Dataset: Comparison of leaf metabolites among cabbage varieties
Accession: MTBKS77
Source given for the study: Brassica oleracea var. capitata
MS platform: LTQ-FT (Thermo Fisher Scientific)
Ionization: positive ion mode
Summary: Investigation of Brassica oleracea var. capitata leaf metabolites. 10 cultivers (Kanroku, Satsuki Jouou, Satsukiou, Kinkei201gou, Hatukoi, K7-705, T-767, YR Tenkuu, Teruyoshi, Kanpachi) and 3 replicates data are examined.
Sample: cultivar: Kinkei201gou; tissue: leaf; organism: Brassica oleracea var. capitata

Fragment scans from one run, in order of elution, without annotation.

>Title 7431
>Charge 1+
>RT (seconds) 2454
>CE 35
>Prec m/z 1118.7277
mz;Abund
501.021;0.48
519.725;0.28
809.610;1.00
896.390;0.37
908.289;0.45
948.589;0.45
956.454;0.18
1008.822;0.33
1075.564;0.16
1101.417;0.65

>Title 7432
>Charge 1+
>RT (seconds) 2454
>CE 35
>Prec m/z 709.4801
mz;Abund
597.420;1.00
611.432;0.05

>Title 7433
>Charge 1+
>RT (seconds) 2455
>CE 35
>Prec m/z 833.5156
mz;Abund
317.287;0.42
572.882;0.27
573.602;0.92
695.007;0.27
758.704;0.38
802.599;0.30
809.095;0.55
809.720;1.00
810.561;0.29
815.518;0.39

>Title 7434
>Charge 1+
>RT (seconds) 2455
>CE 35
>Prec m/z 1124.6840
mz;Abund
994.558;0.06
995.554;0.07
1065.648;0.63
1066.626;1.00
1105.651;0.14
1106.652;0.24

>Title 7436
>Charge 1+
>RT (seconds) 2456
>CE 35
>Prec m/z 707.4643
mz;Abund
595.539;1.00
613.569;0.05

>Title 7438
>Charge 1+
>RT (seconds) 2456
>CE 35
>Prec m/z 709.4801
mz;Abund
596.909;0.21
597.605;1.00

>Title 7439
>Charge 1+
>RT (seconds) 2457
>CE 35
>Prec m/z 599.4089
mz;Abund
203.258;0.15
221.178;1.00
299.275;0.15
317.287;0.11
391.298;0.39
419.383;0.18
427.322;0.26
507.257;0.34
525.427;0.11
581.358;0.42

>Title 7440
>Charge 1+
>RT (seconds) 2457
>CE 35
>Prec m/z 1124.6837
mz;Abund
994.555;0.07
995.603;0.06
1037.676;0.04
1065.629;0.96
1066.617;1.00
1105.649;0.21
1106.612;0.26

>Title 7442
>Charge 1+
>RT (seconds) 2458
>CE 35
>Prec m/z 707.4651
mz;Abund
595.542;1.00
613.492;0.07

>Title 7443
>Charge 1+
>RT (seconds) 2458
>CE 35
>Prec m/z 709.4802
mz;Abund
596.879;0.27
597.496;1.00

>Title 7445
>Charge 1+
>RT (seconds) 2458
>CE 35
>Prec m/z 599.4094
mz;Abund
203.251;0.14
221.169;1.00
247.213;0.12
299.305;0.17
391.300;0.35
427.303;0.21
507.361;0.30
525.423;0.10
563.407;0.10
581.285;0.50

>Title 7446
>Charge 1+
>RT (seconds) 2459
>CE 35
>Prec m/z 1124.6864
mz;Abund
994.543;0.08
995.611;0.08
1065.631;0.90
1066.602;1.00
1096.707;0.05
1105.640;0.21
1106.615;0.28

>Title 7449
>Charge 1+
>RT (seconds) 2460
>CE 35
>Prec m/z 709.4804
mz;Abund
597.361;1.00

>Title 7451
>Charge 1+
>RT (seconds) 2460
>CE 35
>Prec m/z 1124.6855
mz;Abund
994.588;0.05
995.689;0.07
1038.641;0.04
1065.656;0.68
1066.633;1.00
1105.665;0.17
1106.759;0.24

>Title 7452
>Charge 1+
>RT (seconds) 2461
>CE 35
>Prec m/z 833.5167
mz;Abund
317.278;0.27
573.500;0.75
758.818;0.18
792.954;0.11
801.313;0.15
809.623;1.00
810.547;0.32
814.244;0.23
815.085;0.21
825.403;0.12

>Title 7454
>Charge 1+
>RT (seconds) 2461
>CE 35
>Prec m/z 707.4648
mz;Abund
521.486;0.04
595.411;1.00

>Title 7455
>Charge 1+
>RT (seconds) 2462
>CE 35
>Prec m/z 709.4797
mz;Abund
596.509;0.04
597.554;1.00
611.361;0.04
691.286;0.06

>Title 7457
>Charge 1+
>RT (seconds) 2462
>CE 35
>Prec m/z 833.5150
mz;Abund
317.197;0.31
573.544;1.00
745.886;0.21
751.652;0.18
759.153;0.47
801.017;0.31
809.812;0.74
810.568;0.18
814.757;0.26
816.043;0.25

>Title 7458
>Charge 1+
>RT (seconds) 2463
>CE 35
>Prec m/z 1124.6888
mz;Abund
995.683;0.06
1065.646;0.47
1066.627;1.00
1105.752;0.13
1106.635;0.26

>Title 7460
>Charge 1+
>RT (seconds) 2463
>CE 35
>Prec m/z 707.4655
mz;Abund
595.431;1.00

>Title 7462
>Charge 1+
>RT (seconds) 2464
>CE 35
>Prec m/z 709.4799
mz;Abund
597.402;1.00

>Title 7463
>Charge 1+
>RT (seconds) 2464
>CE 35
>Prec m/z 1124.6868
mz;Abund
994.562;0.08
995.609;0.08
1065.640;0.96
1066.641;1.00
1105.672;0.22
1106.638;0.25

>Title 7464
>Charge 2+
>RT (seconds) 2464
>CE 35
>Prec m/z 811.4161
mz;Abund
666.530;0.13
680.048;0.69
680.907;0.18
722.651;0.16
736.291;0.76
737.024;1.00
788.108;0.30
793.595;0.14
1164.554;0.27
1165.550;0.19

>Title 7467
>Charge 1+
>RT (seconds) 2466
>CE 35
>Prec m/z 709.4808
mz;Abund
597.423;1.00

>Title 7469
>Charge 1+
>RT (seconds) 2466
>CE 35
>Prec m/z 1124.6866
mz;Abund
994.557;0.04
995.625;0.06
1038.732;0.04
1065.659;0.42
1066.649;1.00
1105.667;0.09
1106.659;0.24

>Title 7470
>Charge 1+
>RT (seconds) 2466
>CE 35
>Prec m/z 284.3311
mz;Abund
98.915;0.98
200.190;0.58
210.029;0.21
222.939;0.48
225.184;0.34
241.837;0.30
248.126;0.36
267.205;0.48
268.109;0.60
270.166;1.00

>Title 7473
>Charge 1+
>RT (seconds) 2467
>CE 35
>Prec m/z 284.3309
mz;Abund
122.151;0.25
180.134;0.22
204.153;0.41
211.267;0.23
222.983;0.14
242.086;0.41
246.051;0.67
268.017;1.00

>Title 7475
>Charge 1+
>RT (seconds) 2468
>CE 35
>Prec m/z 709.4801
mz;Abund
597.439;1.00

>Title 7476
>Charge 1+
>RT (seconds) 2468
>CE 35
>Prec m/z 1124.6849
mz;Abund
994.566;0.06
995.661;0.06
1065.678;0.76
1066.657;1.00
1105.621;0.18
1106.646;0.27

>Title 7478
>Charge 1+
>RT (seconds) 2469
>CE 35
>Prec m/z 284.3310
mz;Abund
84.973;0.36
85.900;0.50
116.126;0.34
204.232;0.17
214.103;0.23
241.983;1.00
248.136;0.41
267.186;0.15

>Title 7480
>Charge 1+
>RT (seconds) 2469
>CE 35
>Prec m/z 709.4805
mz;Abund
596.213;0.05
597.434;1.00

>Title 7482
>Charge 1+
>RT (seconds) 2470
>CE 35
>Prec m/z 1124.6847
mz;Abund
994.588;0.07
995.651;0.07
1038.664;0.04
1065.705;1.00
1066.639;0.94
1105.637;0.23
1106.634;0.27

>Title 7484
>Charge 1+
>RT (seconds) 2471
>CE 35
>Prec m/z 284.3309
mz;Abund
86.111;0.44
116.138;0.18
213.132;0.28
225.230;0.43
241.981;1.00
247.257;0.26
248.254;0.26
255.995;0.29
266.004;0.32
269.167;0.29

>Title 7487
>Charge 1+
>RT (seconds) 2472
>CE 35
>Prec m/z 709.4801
mz;Abund
596.812;0.20
597.560;1.00
691.276;0.05

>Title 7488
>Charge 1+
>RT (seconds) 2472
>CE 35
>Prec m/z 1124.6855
mz;Abund
994.562;0.06
995.630;0.08
1065.612;0.78
1066.624;1.00
1105.587;0.18
1106.617;0.25

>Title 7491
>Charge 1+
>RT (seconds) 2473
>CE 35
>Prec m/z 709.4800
mz;Abund
596.740;0.12
597.513;1.00

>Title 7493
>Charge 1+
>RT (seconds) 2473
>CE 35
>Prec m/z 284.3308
mz;Abund
164.062;0.43
180.074;0.14
214.142;0.21
239.086;0.26
240.059;0.64
241.957;1.00
243.254;0.17
246.021;0.40
248.038;0.22
268.173;0.36

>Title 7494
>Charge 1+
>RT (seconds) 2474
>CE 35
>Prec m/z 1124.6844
mz;Abund
994.584;0.08
995.576;0.07
1038.646;0.04
1065.632;0.90
1066.620;1.00
1096.741;0.04
1105.673;0.21
1106.666;0.26

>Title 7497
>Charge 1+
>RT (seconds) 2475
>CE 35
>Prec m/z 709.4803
mz;Abund
597.439;1.00

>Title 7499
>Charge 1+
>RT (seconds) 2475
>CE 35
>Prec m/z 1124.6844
mz;Abund
994.543;0.06
995.643;0.08
1038.657;0.04
1065.634;0.81
1066.597;1.00
1096.623;0.04
1105.661;0.18
1106.625;0.26

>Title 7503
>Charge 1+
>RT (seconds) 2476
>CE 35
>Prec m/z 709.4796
mz;Abund
597.484;1.00

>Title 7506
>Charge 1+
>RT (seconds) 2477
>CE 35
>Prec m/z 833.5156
mz;Abund
548.267;0.12
573.392;1.00
680.958;0.13
702.724;0.29
730.504;0.17
781.257;0.16
809.168;0.36
810.344;0.40
811.044;0.16
815.237;0.31

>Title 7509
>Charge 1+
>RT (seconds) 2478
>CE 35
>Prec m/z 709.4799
mz;Abund
597.403;1.00
691.332;0.04

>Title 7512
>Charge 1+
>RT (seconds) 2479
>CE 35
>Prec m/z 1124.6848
mz;Abund
994.542;0.05
995.613;0.07
1065.636;0.63
1066.604;1.00
1105.651;0.13
1106.636;0.28

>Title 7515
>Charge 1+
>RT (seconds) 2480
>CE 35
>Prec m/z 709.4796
mz;Abund
596.503;0.14
597.484;1.00

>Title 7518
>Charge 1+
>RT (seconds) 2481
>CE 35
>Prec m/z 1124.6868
mz;Abund
994.529;0.06
995.678;0.06
1065.660;0.77
1066.649;1.00
1105.616;0.18
1106.642;0.25

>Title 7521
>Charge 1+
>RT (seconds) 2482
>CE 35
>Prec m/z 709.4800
mz;Abund
597.446;1.00

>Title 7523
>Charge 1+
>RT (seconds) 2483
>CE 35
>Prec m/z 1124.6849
mz;Abund
994.548;0.04
995.643;0.09
1038.604;0.05
1065.084;0.04
1065.843;0.52
1066.683;1.00
1105.729;0.12
1106.655;0.27

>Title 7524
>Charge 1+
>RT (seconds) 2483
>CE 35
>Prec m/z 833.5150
mz;Abund
534.990;0.19
573.618;0.77
670.533;0.26
679.530;0.20
801.772;0.25
808.557;0.24
809.408;0.69
810.359;1.00
815.173;0.34
816.532;0.36

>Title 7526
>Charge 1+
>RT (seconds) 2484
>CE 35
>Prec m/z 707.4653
mz;Abund
521.449;0.04
577.353;0.04
595.422;1.00
613.608;0.04

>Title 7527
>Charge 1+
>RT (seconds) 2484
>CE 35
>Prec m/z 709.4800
mz;Abund
597.403;1.00
611.441;0.06

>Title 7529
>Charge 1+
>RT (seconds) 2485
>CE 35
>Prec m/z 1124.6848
mz;Abund
994.623;0.07
995.606;0.06
1065.607;0.89
1066.631;1.00
1105.626;0.18
1106.614;0.27

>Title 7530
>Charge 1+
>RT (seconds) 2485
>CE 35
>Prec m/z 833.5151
mz;Abund
317.225;0.27
552.064;0.19
573.548;1.00
670.949;0.17
702.785;0.18
758.835;0.40
808.990;0.35
810.187;0.89
814.549;0.36
815.367;0.27

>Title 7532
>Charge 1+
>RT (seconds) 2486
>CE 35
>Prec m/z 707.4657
mz;Abund
595.405;1.00

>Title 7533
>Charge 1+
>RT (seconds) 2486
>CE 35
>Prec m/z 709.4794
mz;Abund
597.386;1.00

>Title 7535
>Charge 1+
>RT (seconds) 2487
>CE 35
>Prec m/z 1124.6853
mz;Abund
994.557;0.06
995.576;0.06
1065.638;0.79
1066.607;1.00
1105.768;0.19
1106.708;0.21

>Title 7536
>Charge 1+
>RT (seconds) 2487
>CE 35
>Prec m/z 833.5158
mz;Abund
573.369;1.00
577.206;0.26
594.928;0.23
720.357;0.17
758.943;0.17
759.807;0.17
809.687;0.71
810.627;0.26
814.778;0.42
815.533;0.36

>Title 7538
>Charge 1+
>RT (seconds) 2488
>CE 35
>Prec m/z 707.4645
mz;Abund
595.540;1.00
613.531;0.05

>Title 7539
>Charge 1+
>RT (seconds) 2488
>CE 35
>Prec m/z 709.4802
mz;Abund
597.380;1.00
691.256;0.04

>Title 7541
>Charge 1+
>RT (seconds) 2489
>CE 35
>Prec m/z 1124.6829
mz;Abund
994.588;0.07
995.674;0.07
1038.651;0.04
1065.674;1.00
1066.634;0.91
1105.640;0.23
1106.659;0.23

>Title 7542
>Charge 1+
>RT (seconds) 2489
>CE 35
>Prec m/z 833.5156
mz;Abund
335.297;0.14
407.463;0.16
478.972;0.19
573.458;0.71
576.925;0.15
801.541;0.31
809.369;1.00
810.589;0.24
811.823;0.11
815.173;0.20

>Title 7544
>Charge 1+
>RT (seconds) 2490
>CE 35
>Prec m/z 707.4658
mz;Abund
595.405;1.00
613.598;0.06

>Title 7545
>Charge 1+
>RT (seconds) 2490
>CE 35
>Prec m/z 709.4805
mz;Abund
597.463;1.00

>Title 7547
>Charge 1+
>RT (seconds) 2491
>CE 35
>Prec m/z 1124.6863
mz;Abund
994.528;0.05
995.598;0.07
1065.654;0.71
1066.631;1.00
1105.656;0.14
1106.625;0.28

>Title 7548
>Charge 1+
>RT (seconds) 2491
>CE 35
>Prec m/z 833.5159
mz;Abund
317.355;0.29
573.485;1.00
758.926;0.29
759.881;0.21
793.627;0.15
800.247;0.14
809.778;0.47
810.670;0.35
814.077;0.13
815.156;0.24

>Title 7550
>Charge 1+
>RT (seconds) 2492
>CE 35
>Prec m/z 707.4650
mz;Abund
595.433;1.00

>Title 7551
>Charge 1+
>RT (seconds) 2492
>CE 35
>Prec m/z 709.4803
mz;Abund
596.320;0.10
597.438;1.00

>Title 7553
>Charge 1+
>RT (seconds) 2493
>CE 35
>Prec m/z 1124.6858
mz;Abund
994.573;0.05
995.583;0.06
1065.646;0.60
1066.603;1.00
1105.793;0.15
1106.686;0.23

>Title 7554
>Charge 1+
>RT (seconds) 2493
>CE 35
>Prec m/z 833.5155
mz;Abund
317.263;0.72
573.434;1.00
679.542;0.22
759.158;0.28
759.777;0.29
801.475;0.25
808.344;0.36
809.552;0.88
810.493;0.60
815.344;0.22

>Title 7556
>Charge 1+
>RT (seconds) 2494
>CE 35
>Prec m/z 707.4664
mz;Abund
595.412;1.00
613.484;0.04

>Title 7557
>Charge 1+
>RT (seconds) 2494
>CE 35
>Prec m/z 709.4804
mz;Abund
596.435;0.10
597.519;1.00

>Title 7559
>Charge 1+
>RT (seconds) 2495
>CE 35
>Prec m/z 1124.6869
mz;Abund
994.551;0.04
995.612;0.06
1065.563;0.45
1066.595;1.00
1105.663;0.09
1106.651;0.24

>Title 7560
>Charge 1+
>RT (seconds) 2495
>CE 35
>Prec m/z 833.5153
mz;Abund
573.378;0.53
670.593;0.24
694.990;0.23
702.932;0.28
758.999;0.61
759.734;0.42
808.504;0.26
809.741;1.00
815.268;0.41
815.989;0.25

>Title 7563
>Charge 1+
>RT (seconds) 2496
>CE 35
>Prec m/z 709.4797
mz;Abund
597.407;1.00
691.440;0.05

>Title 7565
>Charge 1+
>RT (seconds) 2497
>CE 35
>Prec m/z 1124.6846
mz;Abund
994.677;0.07
995.614;0.06
1065.626;0.94
1066.611;1.00
1105.651;0.20
1106.592;0.27

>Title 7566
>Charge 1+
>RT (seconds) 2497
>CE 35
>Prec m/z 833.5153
mz;Abund
317.350;0.33
573.400;1.00
670.260;0.18
751.383;0.23
759.189;0.32
808.087;0.26
809.328;0.51
810.201;0.63
814.023;0.16
815.629;0.21

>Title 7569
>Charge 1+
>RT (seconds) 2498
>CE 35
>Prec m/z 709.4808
mz;Abund
596.911;0.33
597.555;1.00
691.309;0.04

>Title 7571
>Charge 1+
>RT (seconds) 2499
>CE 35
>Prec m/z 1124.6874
mz;Abund
994.563;0.06
995.611;0.07
1065.689;0.68
1066.648;1.00
1105.643;0.15
1106.617;0.24

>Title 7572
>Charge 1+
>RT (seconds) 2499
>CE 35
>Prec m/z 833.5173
mz;Abund
317.378;0.18
573.354;0.57
793.101;0.23
797.242;0.24
801.600;0.26
809.230;1.00
809.891;0.65
810.619;0.20
814.483;0.18
815.385;0.41

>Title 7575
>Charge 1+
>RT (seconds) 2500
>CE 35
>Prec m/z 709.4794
mz;Abund
597.424;1.00

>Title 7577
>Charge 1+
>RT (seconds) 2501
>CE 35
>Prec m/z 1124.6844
mz;Abund
994.584;0.06
995.561;0.08
1038.585;0.04
1065.624;0.69
1066.607;1.00
1105.810;0.19
1106.669;0.21

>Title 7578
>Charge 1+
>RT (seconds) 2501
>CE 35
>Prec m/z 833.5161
mz;Abund
317.326;0.33
555.038;0.22
573.448;0.55
694.824;0.24
721.640;0.24
736.236;0.21
786.992;0.34
809.754;1.00
810.570;0.45
815.492;0.32

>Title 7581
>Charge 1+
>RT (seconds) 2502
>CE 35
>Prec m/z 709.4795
mz;Abund
596.912;0.19
597.521;1.00

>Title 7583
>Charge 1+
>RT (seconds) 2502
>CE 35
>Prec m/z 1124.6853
mz;Abund
994.606;0.06
995.614;0.07
1065.626;0.78
1066.610;1.00
1096.578;0.04
1105.638;0.18
1106.618;0.24

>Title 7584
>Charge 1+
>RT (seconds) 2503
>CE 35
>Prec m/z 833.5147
mz;Abund
317.253;0.35
573.447;0.60
735.454;0.16
751.194;0.24
772.922;0.15
787.474;0.20
801.983;0.25
809.768;1.00
810.802;0.37
815.261;0.52

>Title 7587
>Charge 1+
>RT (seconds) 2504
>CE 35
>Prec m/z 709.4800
mz;Abund
596.845;0.12
597.487;1.00
691.377;0.06

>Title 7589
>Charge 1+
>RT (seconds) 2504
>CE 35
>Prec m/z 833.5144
mz;Abund
317.380;0.54
573.396;0.64
601.988;0.26
661.029;0.22
680.343;0.29
702.399;0.33
723.799;0.24
764.889;0.23
809.626;1.00
814.689;0.30

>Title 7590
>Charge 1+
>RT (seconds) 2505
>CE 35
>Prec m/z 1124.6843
mz;Abund
994.528;0.04
995.637;0.06
1038.625;0.04
1065.665;0.47
1066.627;1.00
1105.662;0.10
1106.655;0.25

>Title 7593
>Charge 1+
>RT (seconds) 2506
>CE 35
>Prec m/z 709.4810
mz;Abund
597.387;1.00

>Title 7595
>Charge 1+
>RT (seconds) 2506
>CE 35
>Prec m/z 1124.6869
mz;Abund
994.569;0.06
995.627;0.07
1038.669;0.04
1065.600;0.76
1066.604;1.00
1105.637;0.17
1106.634;0.25

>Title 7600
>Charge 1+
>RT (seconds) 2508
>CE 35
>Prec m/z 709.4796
mz;Abund
597.409;1.00

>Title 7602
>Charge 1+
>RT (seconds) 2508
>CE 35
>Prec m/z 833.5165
mz;Abund
317.267;0.19
523.278;0.09
573.284;0.84
577.215;0.10
620.819;0.08
680.905;0.12
759.392;0.28
809.841;1.00
810.728;0.10
816.462;0.09

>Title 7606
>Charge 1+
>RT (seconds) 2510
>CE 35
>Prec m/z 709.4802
mz;Abund
597.001;0.38
597.618;1.00

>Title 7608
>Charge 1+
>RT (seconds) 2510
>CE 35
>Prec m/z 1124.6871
mz;Abund
994.521;0.04
995.659;0.07
1065.668;0.59
1066.615;1.00
1096.704;0.04
1105.665;0.14
1106.622;0.25

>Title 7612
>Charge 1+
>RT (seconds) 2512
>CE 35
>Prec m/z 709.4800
mz;Abund
597.430;1.00

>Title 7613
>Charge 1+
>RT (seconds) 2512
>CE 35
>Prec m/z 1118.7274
mz;Abund
485.211;0.24
496.242;0.15
603.193;1.00
622.457;0.34
648.470;0.64
712.153;0.85
910.333;0.59
962.434;0.37
1060.797;0.83

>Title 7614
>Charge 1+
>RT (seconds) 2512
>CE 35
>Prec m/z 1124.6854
mz;Abund
994.577;0.07
995.616;0.07
1038.704;0.04
1065.657;0.96
1066.645;1.00
1095.624;0.04
1105.624;0.21
1106.625;0.25

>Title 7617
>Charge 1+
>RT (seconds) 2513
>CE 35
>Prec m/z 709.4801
mz;Abund
596.773;0.11
597.477;1.00
691.312;0.05

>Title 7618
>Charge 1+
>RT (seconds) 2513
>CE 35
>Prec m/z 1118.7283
mz;Abund
530.078;0.38
602.507;0.61
730.595;0.25
795.035;0.33
877.610;0.46
890.652;0.56
986.476;0.59
990.329;1.00
1090.740;0.69
1091.946;0.44

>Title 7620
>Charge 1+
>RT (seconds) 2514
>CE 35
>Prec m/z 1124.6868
mz;Abund
994.526;0.08
995.598;0.06
1037.627;0.04
1065.647;0.97
1066.604;1.00
1105.664;0.24
1106.650;0.24

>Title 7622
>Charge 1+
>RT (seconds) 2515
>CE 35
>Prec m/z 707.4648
mz;Abund
595.504;1.00
613.489;0.06

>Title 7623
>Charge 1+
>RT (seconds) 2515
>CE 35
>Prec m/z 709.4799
mz;Abund
579.472;0.04
596.934;0.24
597.581;1.00

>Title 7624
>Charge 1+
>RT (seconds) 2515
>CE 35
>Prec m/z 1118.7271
mz;Abund
388.258;0.57
828.978;0.79
835.911;1.00
859.410;0.26
893.519;0.42
974.568;0.19
1006.551;0.60
1012.957;0.36
1075.599;0.62
1089.548;0.45

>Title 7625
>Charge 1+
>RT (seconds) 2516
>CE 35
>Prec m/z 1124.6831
mz;Abund
994.566;0.05
995.555;0.06
1065.634;0.56
1066.607;1.00
1096.645;0.05
1105.657;0.12
1106.629;0.25

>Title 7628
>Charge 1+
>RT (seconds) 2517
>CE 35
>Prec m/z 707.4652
mz;Abund
595.438;1.00
613.403;0.06

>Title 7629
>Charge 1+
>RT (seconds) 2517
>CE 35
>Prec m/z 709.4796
mz;Abund
579.476;0.04
596.647;0.11
597.422;1.00

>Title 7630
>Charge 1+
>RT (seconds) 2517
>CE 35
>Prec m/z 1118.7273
mz;Abund
427.315;0.89
473.336;0.46
567.409;0.13
654.486;0.21
787.231;0.21
794.685;0.21
873.497;0.27
877.546;0.62
963.316;0.57
1086.396;1.00

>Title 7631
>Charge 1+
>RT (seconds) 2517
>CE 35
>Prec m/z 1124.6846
mz;Abund
994.590;0.06
995.625;0.07
1065.689;0.83
1066.646;1.00
1105.644;0.18
1106.647;0.29

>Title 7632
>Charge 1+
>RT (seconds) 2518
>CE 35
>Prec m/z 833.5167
mz;Abund
317.009;0.31
554.352;0.18
573.331;1.00
759.590;0.28
773.679;0.24
808.413;0.29
809.586;0.87
810.732;0.32
815.229;0.32
821.351;0.15

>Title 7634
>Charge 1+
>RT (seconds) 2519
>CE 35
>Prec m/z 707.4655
mz;Abund
539.596;0.05
595.470;1.00
613.598;0.08

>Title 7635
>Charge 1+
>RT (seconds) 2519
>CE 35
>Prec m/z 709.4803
mz;Abund
597.459;1.00

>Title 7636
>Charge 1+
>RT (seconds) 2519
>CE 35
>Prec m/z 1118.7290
mz;Abund
524.459;0.91
665.738;0.90
794.657;0.76
877.439;1.00
906.675;0.56
910.472;0.60
935.036;0.45
962.790;0.54
1075.814;0.49
1091.891;0.81

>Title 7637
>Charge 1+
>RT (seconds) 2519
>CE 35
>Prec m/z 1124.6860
mz;Abund
994.615;0.07
995.612;0.08
1065.650;1.00
1066.638;0.92
1096.681;0.04
1105.680;0.22
1106.671;0.25

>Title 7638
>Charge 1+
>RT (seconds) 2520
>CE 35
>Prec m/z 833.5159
mz;Abund
317.376;0.87
573.264;1.00
702.983;0.33
734.443;0.47
742.594;0.40
759.911;0.61
801.854;0.51
808.537;0.65
809.646;0.56
815.453;0.71

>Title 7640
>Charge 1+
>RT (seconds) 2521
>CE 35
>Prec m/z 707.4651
mz;Abund
595.410;1.00
613.486;0.08

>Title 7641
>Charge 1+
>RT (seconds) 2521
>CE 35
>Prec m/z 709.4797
mz;Abund
596.419;0.09
597.524;1.00

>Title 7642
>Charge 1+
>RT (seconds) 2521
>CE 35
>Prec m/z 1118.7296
mz;Abund
524.548;0.52
910.757;0.68
948.509;0.56
962.791;0.27
1075.990;0.29
1089.804;1.00
1091.367;0.47

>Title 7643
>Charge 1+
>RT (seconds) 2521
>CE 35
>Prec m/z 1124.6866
mz;Abund
994.694;0.04
995.599;0.06
1038.600;0.05
1065.616;0.59
1066.633;1.00
1096.697;0.04
1105.672;0.12
1106.627;0.27
